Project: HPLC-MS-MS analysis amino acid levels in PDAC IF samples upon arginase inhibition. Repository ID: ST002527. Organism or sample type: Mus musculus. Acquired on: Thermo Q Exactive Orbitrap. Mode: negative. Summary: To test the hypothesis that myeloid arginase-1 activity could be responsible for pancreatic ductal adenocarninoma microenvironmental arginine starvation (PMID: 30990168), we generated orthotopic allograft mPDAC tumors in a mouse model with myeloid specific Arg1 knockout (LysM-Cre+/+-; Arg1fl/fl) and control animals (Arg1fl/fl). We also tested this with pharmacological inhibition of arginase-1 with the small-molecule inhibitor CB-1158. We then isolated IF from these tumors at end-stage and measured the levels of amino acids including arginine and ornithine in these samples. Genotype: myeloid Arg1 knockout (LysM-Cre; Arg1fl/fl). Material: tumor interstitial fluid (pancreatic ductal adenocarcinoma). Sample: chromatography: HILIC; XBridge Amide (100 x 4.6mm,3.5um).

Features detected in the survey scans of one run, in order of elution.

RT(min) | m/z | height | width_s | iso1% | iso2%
0.11 | 197.808 | 3.9e5 | 9 | - | -
0.11 | 195.811 | 2.9e5 | 9 | - | -
0.11 | 119.947 | 2.8e5 | 22 | - | -
0.11 | 153.869 | 2.5e5 | 11 | - | -
0.11 | 255.822 | 2.0e5 | 9 | - | -
0.11 | 257.819 | 1.8e5 | 9 | - | -
0.11 | 199.805 | 1.8e5 | 9 | - | -
0.11 | 86.000 | 1.2e5 | 9 | - | -
0.11 | 162.940 | 1.1e5 | 11 | - | -
0.11 | 66.010 | 6.8e4 | 14 | - | -
0.11 | 130.992 | 5.4e4 | 11 | - | -
0.11 | 159.965 | 3.7e4 | 13 | - | -
0.11 | 156.866 | 2.0e4 | 11 | - | -
0.14 | 155.866 | 1.4e5 | 11 | - | -
0.14 | 121.944 | 9.9e4 | 23 | - | -
0.14 | 213.880 | 4.0e4 | 15 | - | -
0.16 | 136.892 | 5.5e5 | 63 | - | -
0.16 | 135.895 | 1.7e5 | 63 | - | -
0.16 | 235.954 | 9.3e4 | 25 | - | -
0.16 | 132.900 | 8.3e4 | 63 | - | -
0.16 | 169.878 | 7.1e4 | 85 | - | -
0.16 | 154.869 | 2.7e4 | 11 | - | -
0.16 | 255.927 | 2.4e4 | 22 | - | -
0.21 | 112.052 | 5.0e5 | 17 | - | -
0.21 | 178.843 | 1.5e4 | 14 | - | -
0.24 | 114.936 | 1.8e5 | 83 | - | -
0.27 | 116.973 | 6.8e5 | 16 | - | -
0.27 | 169.834 | 3.3e5 | 80 | - | -
0.27 | 87.009 | 2.8e5 | 11 | - | -
0.27 | 171.832 | 1.5e5 | 83 | - | -
0.27 | 137.892 | 5.1e4 | 48 | - | -
0.27 | 160.868 | 5.1e4 | 80 | - | -
0.29 | 141.009 | 3.1e4 | 37 | - | -
0.29 | 65.016 | 1.9e4 | 22 | - | -
0.42 | 83.025 | 3.6e5 | 14 | - | -
0.42 | 167.837 | 2.7e5 | 82 | - | -
0.42 | 158.871 | 8.0e4 | 68 | - | -
0.42 | 173.829 | 4.5e4 | 63 | - | -
0.42 | 150.890 | 1.9e4 | 55 | - | -
0.42 | 141.036 | 1.6e4 | 42 | - | -
0.45 | 117.976 | 1.5e4 | 49 | - | -
0.50 | 61.020 | 4.2e4 | 6 | - | -
0.52 | 116.929 | 7.5e5 | 74 | - | -
0.52 | 73.030 | 5.0e5 | 28 | - | -
0.52 | 105.019 | 5.6e4 | 37 | - | -
0.63 | 141.012 | 7.5e4 | 48 | - | -
0.63 | 99.009 | 2.4e4 | 48 | - | -
0.63 | 162.866 | 2.3e4 | 35 | - | -
0.65 | 116.973 | 6.9e5 | 23 | - | -
0.65 | 142.020 | 5.2e5 | 45 | - | -
0.65 | 156.998 | 7.7e4 | 181 | - | -
0.65 | 157.045 | 1.7e4 | 23 | - | -
0.68 | 69.009 | 3.3e5 | 17 | - | -
0.68 | 141.064 | 2.8e4 | 16 | - | -
0.73 | 112.052 | 4.9e5 | 49 | - | -
0.75 | 87.020 | 1.7e4 | 191 | - | -
0.81 | 272.883 | 3.2e4 | 179 | - | -
0.88 | 114.921 | 1.5e4 | 8 | - | -
0.91 | 69.009 | 3.3e5 | 39 | 3 | -
0.96 | 105.019 | 5.4e4 | 12 | - | -
0.96 | 156.984 | 4.5e4 | 48 | - | -
1.01 | 114.921 | 1.9e4 | 12 | - | -
1.04 | 73.030 | 4.8e5 | 9 | - | -
1.04 | 112.999 | 3.0e4 | 202 | - | -
1.11 | 141.012 | 7.0e4 | 40 | - | -
1.14 | 105.019 | 5.3e4 | 19 | - | -
1.14 | 336.971 | 3.0e4 | 173 | - | -
1.16 | 99.009 | 2.2e4 | 19 | - | -
1.16 | 212.928 | 2.1e4 | 125 | - | -
1.19 | 112.986 | 1.8e5 | 190 | - | -
1.19 | 61.020 | 4.2e4 | 12 | - | -
1.22 | 141.062 | 2.6e4 | 12 | - | -
1.27 | 65.016 | 1.8e4 | 12 | - | -
1.34 | 121.031 | 2.7e4 | 12 | - | -
1.37 | 83.025 | 3.9e5 | 66 | - | -
1.40 | 61.988 | 7.4e5 | 11 | - | -
1.40 | 73.030 | 4.9e5 | 15 | - | -
1.40 | 112.896 | 3.0e4 | 190 | - | -
1.42 | 250.982 | 2.2e5 | 171 | - | -
1.45 | 410.904 | 1.7e4 | 146 | - | -
1.47 | 208.986 | 3.8e4 | 177 | - | -
1.50 | 112.052 | 4.9e5 | 36 | - | -
1.50 | 89.034 | 1.5e4 | 122 | - | -
1.55 | 61.988 | 6.9e5 | 12 | - | -
1.58 | 99.009 | 2.5e4 | 15 | - | -
1.58 | 114.920 | 1.5e4 | 17 | - | -
1.60 | 156.984 | 4.5e4 | 54 | - | -
1.63 | 73.030 | 4.8e5 | 11 | - | -
1.65 | 83.025 | 3.7e5 | 9 | - | -
1.65 | 141.011 | 6.6e4 | 37 | - | -
1.65 | 89.015 | 1.5e4 | 48 | - | -
1.68 | 140.973 | 2.7e4 | 11 | - | -
1.70 | 169.878 | 6.7e4 | 31 | - | -
1.70 | 99.009 | 2.3e4 | 12 | - | -
1.70 | 237.952 | 1.4e4 | 176 | - | -
1.73 | 61.020 | 4.2e4 | 11 | - | -
1.73 | 293.029 | 2.6e4 | 137 | - | -
1.73 | 157.044 | 1.8e4 | 116 | - | -
1.73 | 114.921 | 1.5e4 | 17 | - | -
1.76 | 89.048 | 2.3e4 | 45 | - | -
1.76 | 174.934 | 1.8e4 | 140 | - | -
1.78 | 61.988 | 7.2e5 | 12 | - | -
1.78 | 238.994 | 6.9e4 | 205 | - | -
1.78 | 328.959 | 5.0e4 | 168 | - | -
1.78 | 346.879 | 1.7e4 | 176 | - | -
1.78 | 118.931 | 1.5e4 | 69 | - | -
1.81 | 73.030 | 4.8e5 | 6 | - | -
1.81 | 87.009 | 2.5e5 | 34 | - | -
1.81 | 105.019 | 5.2e4 | 17 | - | -
1.86 | 61.020 | 4.1e4 | 6 | - | -
1.88 | 184.832 | 2.3e4 | 191 | - | -
1.88 | 89.037 | 1.8e4 | 34 | - | -
1.91 | 116.973 | 7.3e5 | 89 | - | -
1.91 | 83.025 | 3.8e5 | 14 | - | -
1.91 | 141.012 | 7.1e4 | 42 | - | -
1.91 | 141.035 | 2.1e4 | 11 | - | -
1.94 | 69.009 | 3.4e5 | 42 | - | -
1.94 | 140.997 | 2.0e4 | 48 | - | -
1.96 | 61.020 | 4.8e4 | 9 | - | -
1.99 | 89.028 | 4.3e4 | 9 | - | -
2.07 | 135.971 | 5.0e5 | 191 | - | -
2.07 | 141.012 | 7.2e4 | 36 | - | -
2.07 | 328.901 | 2.2e4 | 151 | - | -
2.07 | 270.778 | 1.6e4 | 97 | - | -
2.09 | 105.019 | 5.1e4 | 6 | - | -
2.09 | 156.984 | 4.9e4 | 32 | - | -
2.09 | 60.020 | 3.3e4 | 12 | - | -
2.12 | 61.988 | 7.2e5 | 19 | - | -
2.12 | 73.030 | 4.8e5 | 22 | - | -
2.12 | 251.981 | 2.2e4 | 159 | - | -
2.12 | 141.193 | 2.0e4 | 82 | - | -
2.12 | 141.029 | 1.7e4 | 22 | - | -
2.14 | 114.056 | 5.0e5 | 158 | - | -
2.14 | 252.979 | 8.4e4 | 173 | - | -
2.14 | 319.008 | 2.7e4 | 136 | - | -
2.19 | 105.019 | 5.9e4 | 25 | - | -
2.19 | 114.921 | 1.5e4 | 19 | - | -
2.25 | 83.025 | 4.0e5 | 26 | - | -
2.25 | 127.001 | 1.4e5 | 204 | - | -
2.27 | 72.993 | 4.2e4 | 182 | - | -
2.27 | 89.048 | 1.9e4 | 20 | - | -
2.30 | 146.983 | 2.3e4 | 165 | - | -
2.32 | 99.009 | 2.2e4 | 15 | - | -
2.35 | 125.900 | 6.9e4 | 46 | - | -
2.35 | 124.999 | 3.6e4 | 184 | - | -
2.37 | 129.056 | 2.7e5 | 20 | - | -
2.37 | 156.985 | 4.2e4 | 32 | - | -
2.37 | 108.029 | 1.5e4 | 49 | - | -
2.37 | 270.898 | 1.4e4 | 176 | - | -
2.40 | 142.020 | 5.7e5 | 19 | - | -
2.40 | 73.030 | 4.9e5 | 9 | - | -
2.40 | 74.025 | 2.6e5 | 114 | - | -
2.40 | 141.011 | 7.8e4 | 37 | - | -
2.40 | 141.022 | 6.4e4 | 179 | - | -
2.43 | 112.052 | 4.8e5 | 39 | - | -
2.43 | 83.025 | 3.9e5 | 8 | - | -
2.43 | 141.062 | 3.8e4 | 26 | - | -
2.43 | 89.047 | 2.3e4 | 63 | - | -
2.45 | 61.988 | 7.2e5 | 11 | - | -
2.45 | 248.973 | 1.1e5 | 111 | - | -
2.45 | 167.878 | 8.6e4 | 201 | - | -
2.45 | 89.037 | 1.8e4 | 50 | - | -
2.45 | 178.843 | 1.5e4 | 59 | - | -
2.48 | 173.004 | 2.7e5 | 185 | - | -
2.48 | 175.001 | 9.7e4 | 187 | - | -
2.48 | 60.020 | 2.9e4 | 11 | - | -
2.48 | 99.009 | 2.2e4 | 12 | - | -
2.53 | 73.030 | 4.8e5 | 25 | - | -
2.55 | 236.953 | 9.6e4 | 182 | - | -
2.55 | 156.984 | 4.4e4 | 69 | - | -
2.55 | 61.020 | 4.0e4 | 28 | - | -
2.55 | 119.031 | 2.8e4 | 57 | - | -
2.58 | 83.025 | 3.8e5 | 28 | - | -
2.58 | 140.973 | 2.6e4 | 34 | - | -
2.58 | 119.031 | 2.2e4 | 20 | - | -
2.61 | 140.971 | 3.7e4 | 31 | - | -
2.61 | 141.024 | 3.3e4 | 176 | - | -
2.61 | 141.065 | 2.4e4 | 5 | - | -
2.61 | 364.890 | 2.3e4 | 173 | - | -
2.61 | 141.037 | 1.6e4 | 32 | - | -
2.63 | 92.928 | 3.4e5 | 191 | - | -
2.63 | 94.925 | 2.2e5 | 187 | - | -
2.63 | 96.922 | 3.1e4 | 190 | - | -
2.66 | 99.008 | 1.8e4 | 8 | - | -
2.68 | 112.052 | 4.7e5 | 31 | - | -
2.68 | 85.005 | 1.5e5 | 185 | - | -
2.68 | 125.900 | 5.2e4 | 51 | - | -
2.68 | 183.007 | 1.6e4 | 164 | - | -
2.71 | 288.909 | 7.4e4 | 173 | - | -
2.71 | 232.925 | 6.4e4 | 184 | - | -
2.71 | 126.031 | 1.8e4 | 179 | - | -
2.71 | 288.882 | 1.6e4 | 185 | - | -
2.73 | 209.934 | 7.1e4 | 182 | - | -
2.76 | 286.912 | 1.7e5 | 176 | - | -
2.76 | 268.901 | 3.1e4 | 176 | - | -
2.79 | 105.019 | 5.3e4 | 17 | - | -
2.84 | 166.835 | 1.6e4 | 37 | - | -
2.86 | 305.082 | 3.0e4 | 12 | - | -
2.91 | 61.988 | 7.2e5 | 8 | - | -
2.91 | 61.020 | 4.4e4 | 23 | - | -
2.94 | 136.892 | 5.5e5 | 32 | - | -
2.94 | 210.932 | 2.8e5 | 182 | - | -
2.94 | 105.019 | 5.1e4 | 12 | - | -
2.94 | 99.008 | 2.0e4 | 12 | - | -
2.97 | 194.906 | 1.9e5 | 71 | - | -
2.97 | 158.912 | 1.9e5 | 198 | - | -
2.97 | 160.911 | 1.7e5 | 201 | - | -
2.97 | 130.957 | 1.6e5 | 195 | - | -
2.97 | 96.970 | 6.0e4 | 50 | - | -
2.97 | 287.911 | 2.7e4 | 174 | - | -
2.97 | 89.002 | 2.0e4 | 11 | - | -
2.97 | 174.964 | 1.7e4 | 82 | - | -
2.99 | 116.929 | 7.2e5 | 105 | - | -
2.99 | 195.906 | 2.8e4 | 70 | - | -
3.02 | 73.030 | 4.9e5 | 11 | - | -
3.02 | 83.025 | 3.5e5 | 19 | - | -
3.02 | 150.890 | 1.8e4 | 94 | - | -
3.04 | 119.031 | 2.6e4 | 22 | - | -
3.04 | 166.023 | 1.9e4 | 68 | - | -
3.04 | 140.998 | 1.7e4 | 91 | - | -
3.04 | 141.924 | 1.6e4 | 170 | - | -
3.12 | 124.002 | 7.2e4 | 203 | - | -
3.12 | 127.996 | 2.5e4 | 19 | - | -
3.12 | 141.193 | 1.6e4 | 54 | - | -
3.15 | 116.973 | 7.4e5 | 63 | - | -
3.15 | 241.030 | 1.3e5 | 83 | - | -
3.15 | 391.978 | 3.2e4 | 57 | - | -
3.15 | 277.007 | 3.1e4 | 36 | - | -
3.15 | 118.927 | 2.3e4 | 46 | - | -
3.15 | 190.970 | 1.5e4 | 150 | - | -
3.17 | 243.027 | 4.2e4 | 136 | - | -
3.17 | 89.002 | 2.3e4 | 100 | - | -
3.17 | 141.026 | 2.0e4 | 46 | - | -
3.17 | 279.004 | 1.7e4 | 23 | - | -
3.20 | 99.009 | 2.0e4 | 17 | - | -
3.23 | 144.965 | 1.1e5 | 12 | - | -
3.23 | 89.038 | 2.0e4 | 15 | - | -
3.25 | 489.278 | 6.8e5 | 12 | 26 | 5
3.25 | 156.985 | 3.4e4 | 14 | - | -
3.25 | 119.031 | 2.1e4 | 17 | - | -
3.25 | 186.077 | 2.0e4 | 14 | - | -
3.25 | 283.109 | 1.8e4 | 9 | - | -
3.25 | 160.908 | 1.7e4 | 65 | - | -
3.28 | 459.294 | 6.7e5 | 11 | 29 | -
3.28 | 298.943 | 2.1e5 | 12 | - | -
3.28 | 423.294 | 4.6e4 | 9 | - | -
3.28 | 473.309 | 4.6e4 | 11 | - | -
3.28 | 297.112 | 4.6e4 | 11 | - | -
3.28 | 457.279 | 4.5e4 | 9 | - | -
3.28 | 461.210 | 4.4e4 | 14 | - | -
3.28 | 283.096 | 3.9e4 | 8 | - | -
3.28 | 232.171 | 3.5e4 | 20 | - | -
3.28 | 465.340 | 3.4e4 | 8 | - | -
3.28 | 437.310 | 2.7e4 | 9 | - | -
3.28 | 445.279 | 2.3e4 | 11 | - | -
3.28 | 337.311 | 2.3e4 | 11 | - | -
3.28 | 185.118 | 1.9e4 | 68 | - | -
3.28 | 479.357 | 1.6e4 | 9 | - | -
3.28 | 213.186 | 1.5e4 | 17 | - | -
3.30 | 316.018 | 2.0e5 | 11 | - | -
3.30 | 265.108 | 1.9e5 | 11 | 15 | -
3.30 | 381.247 | 1.9e5 | 11 | 23 | -
3.30 | 473.283 | 1.8e5 | 18 | 28 | 11
3.30 | 361.202 | 1.5e5 | 11 | 26 | -
3.30 | 347.187 | 1.4e5 | 11 | 21 | -
3.30 | 167.071 | 1.2e5 | 14 | - | -
3.30 | 223.020 | 1.1e5 | 19 | - | -
3.30 | 395.262 | 8.9e4 | 11 | - | -
3.30 | 409.279 | 6.0e4 | 11 | - | -
3.30 | 138.988 | 4.4e4 | 45 | - | -
3.30 | 421.278 | 3.5e4 | 8 | - | -
3.30 | 141.063 | 3.4e4 | 31 | - | -
3.30 | 279.124 | 3.3e4 | 8 | - | -
3.30 | 318.013 | 3.2e4 | 9 | - | -
3.30 | 171.028 | 3.1e4 | 53 | - | -
3.30 | 403.231 | 2.8e4 | 9 | - | -
3.30 | 389.216 | 2.8e4 | 8 | - | -
3.30 | 451.325 | 2.7e4 | 8 | - | -
3.30 | 479.320 | 2.6e4 | 6 | - | -
3.30 | 341.180 | 2.5e4 | 6 | - | -
3.30 | 227.165 | 2.1e4 | 12 | - | -
3.30 | 431.263 | 1.9e4 | 6 | - | -
3.30 | 295.085 | 1.8e4 | 12 | - | -
3.30 | 157.045 | 1.6e4 | 15 | - | -
3.30 | 339.327 | 1.6e4 | 15 | - | -
3.33 | 119.017 | 5.9e5 | 39 | 5 | 5
3.33 | 265.075 | 5.3e5 | 23 | 8 | 4
3.33 | 321.211 | 2.3e5 | 11 | 17 | -
3.33 | 307.195 | 2.0e5 | 20 | 19 | -
3.33 | 473.400 | 1.1e5 | 11 | - | -
3.33 | 351.221 | 9.3e4 | 11 | - | -
3.33 | 241.049 | 5.2e4 | 11 | - | -
3.33 | 267.090 | 4.6e4 | 20 | - | -
3.33 | 365.237 | 3.9e4 | 8 | - | -
3.33 | 249.083 | 3.8e4 | 10 | - | -
3.33 | 407.263 | 2.8e4 | 11 | - | -
3.35 | 337.206 | 3.8e5 | 17 | 18 | -
3.35 | 240.059 | 3.3e5 | 13 | - | -
3.35 | 367.232 | 2.0e5 | 12 | 23 | -
3.35 | 225.062 | 1.4e5 | 18 | - | -
3.35 | 489.395 | 1.4e5 | 9 | 44 | -
3.35 | 149.010 | 1.4e5 | 16 | - | -
3.35 | 91.022 | 1.3e5 | 26 | - | -
3.35 | 166.044 | 8.3e4 | 13 | - | -
3.35 | 159.939 | 8.0e4 | 41 | - | -
3.35 | 215.015 | 5.3e4 | 23 | - | -
3.35 | 487.379 | 3.8e4 | 8 | - | -
3.35 | 156.945 | 2.8e4 | 199 | - | -
3.35 | 180.042 | 2.5e4 | 18 | - | -
3.38 | 279.164 | 3.8e5 | 20 | 18 | -
3.38 | 381.232 | 1.9e5 | 16 | - | -
3.38 | 257.819 | 1.8e5 | 9 | - | -
3.38 | 323.190 | 1.5e5 | 17 | 20 | -
3.38 | 155.866 | 9.6e4 | 7 | - | -
3.38 | 224.028 | 7.8e4 | 13 | - | -
3.38 | 227.033 | 6.4e4 | 9 | - | -
3.38 | 261.186 | 6.3e4 | 14 | - | -
3.38 | 164.840 | 5.6e4 | 10 | - | -
3.38 | 266.888 | 5.5e4 | 9 | - | -
3.38 | 225.025 | 5.0e4 | 10 | - | -
3.38 | 264.891 | 4.6e4 | 8 | - | -
3.38 | 459.326 | 4.5e4 | 7 | - | -
3.38 | 317.176 | 3.6e4 | 9 | - | -
3.38 | 379.232 | 2.5e4 | 8 | - | -
3.38 | 445.243 | 2.1e4 | 6 | - | -
3.38 | 275.201 | 1.6e4 | 11 | - | -
3.38 | 239.047 | 1.6e4 | 6 | - | -
3.38 | 242.056 | 1.5e4 | 6 | - | -
3.40 | 158.939 | 4.9e5 | 207 | - | -
3.40 | 255.822 | 2.0e5 | 9 | - | -
3.40 | 153.869 | 1.4e5 | 9 | - | -
3.40 | 162.843 | 7.7e4 | 15 | - | -
3.40 | 354.220 | 6.9e4 | 13 | - | -
3.40 | 259.816 | 6.6e4 | 8 | - | -
3.40 | 367.216 | 5.6e4 | 10 | - | -
3.40 | 165.837 | 4.8e4 | 10 | - | -
3.40 | 439.274 | 2.1e4 | 6 | - | -
3.43 | 135.895 | 4.0e5 | 27 | - | -
3.43 | 148.953 | 3.5e5 | 9 | - | -
3.43 | 98.949 | 2.8e5 | 9 | - | -
3.43 | 195.811 | 2.6e5 | 18 | - | -
3.43 | 132.900 | 1.6e5 | 26 | - | -
3.43 | 325.168 | 1.3e5 | 9 | - | -
3.43 | 105.989 | 1.3e5 | 9 | - | -
3.43 | 137.892 | 1.3e5 | 26 | - | -
3.43 | 332.174 | 1.1e5 | 12 | 31 | -
3.43 | 100.946 | 8.8e4 | 9 | - | -
3.43 | 259.099 | 8.2e4 | 7 | - | -
3.43 | 229.018 | 7.5e4 | 11 | - | -
3.43 | 265.160 | 5.5e4 | 9 | - | -
3.43 | 437.223 | 4.5e4 | 7 | - | -
3.43 | 435.206 | 2.7e4 | 6 | - | -
3.43 | 119.031 | 2.5e4 | 34 | - | -
3.45 | 197.808 | 3.0e5 | 17 | - | -
3.45 | 443.247 | 2.0e5 | 10 | - | -
3.45 | 167.038 | 1.5e5 | 16 | - | -
3.45 | 87.004 | 5.8e4 | 11 | - | -
3.45 | 162.839 | 5.0e4 | 7 | - | -
3.45 | 138.890 | 3.4e4 | 17 | - | -
3.47 | 242.176 | 5.4e5 | 11 | 15 | -
3.47 | 166.041 | 2.1e5 | 18 | - | -
3.47 | 449.341 | 1.7e5 | 7 | - | -
3.47 | 423.163 | 1.5e5 | 10 | - | -
3.47 | 199.805 | 1.4e5 | 20 | - | -
3.47 | 409.147 | 1.3e5 | 10 | - | -
3.47 | 160.935 | 1.2e5 | 26 | - | -
3.47 | 325.201 | 9.7e4 | 7 | - | -
3.50 | 417.211 | 4.6e5 | 18 | - | -
3.50 | 397.227 | 3.8e5 | 14 | - | -
3.50 | 337.185 | 3.0e5 | 13 | - | -
3.50 | 399.313 | 2.6e5 | 13 | - | -
3.50 | 183.011 | 2.5e5 | 10 | - | -
3.50 | 79.957 | 2.4e5 | 6 | - | -
3.50 | 473.384 | 1.9e5 | 11 | - | -
3.50 | 245.084 | 1.8e5 | 13 | - | -
3.50 | 441.252 | 1.7e5 | 14 | - | -
3.50 | 423.305 | 1.4e5 | 7 | - | -
3.50 | 215.002 | 1.0e5 | 15 | - | -
3.50 | 234.975 | 9.0e4 | 10 | - | -
3.50 | 77.794 | 8.8e4 | 10 | - | -
3.50 | 335.060 | 8.5e4 | 10 | - | -
3.50 | 218.997 | 6.9e4 | 7 | - | -
3.50 | 96.959 | 4.8e4 | 12 | - | -
3.52 | 421.310 | 4.4e5 | 15 | - | -
3.52 | 401.327 | 4.0e5 | 14 | - | -
3.52 | 249.150 | 3.3e5 | 13 | - | -
3.52 | 431.338 | 3.0e5 | 12 | - | -
3.52 | 315.075 | 2.7e5 | 20 | - | -
3.52 | 403.195 | 1.8e5 | 11 | - | -
3.52 | 457.226 | 1.8e5 | 19 | - | -
3.52 | 374.301 | 1.7e5 | 12 | - | -
3.52 | 427.189 | 1.3e5 | 6 | - | -
3.52 | 229.941 | 1.2e5 | 12 | - | -
3.52 | 339.979 | 9.1e4 | 6 | - | -
3.52 | 114.934 | 8.6e4 | 8 | - | -
3.52 | 128.072 | 7.3e4 | 10 | - | -
3.52 | 81.298 | 4.8e4 | 10 | - | -
3.54 | 417.093 | 5.6e5 | 14 | - | -
3.54 | 315.137 | 4.0e5 | 11 | - | -
3.54 | 393.251 | 4.0e5 | 15 | - | -
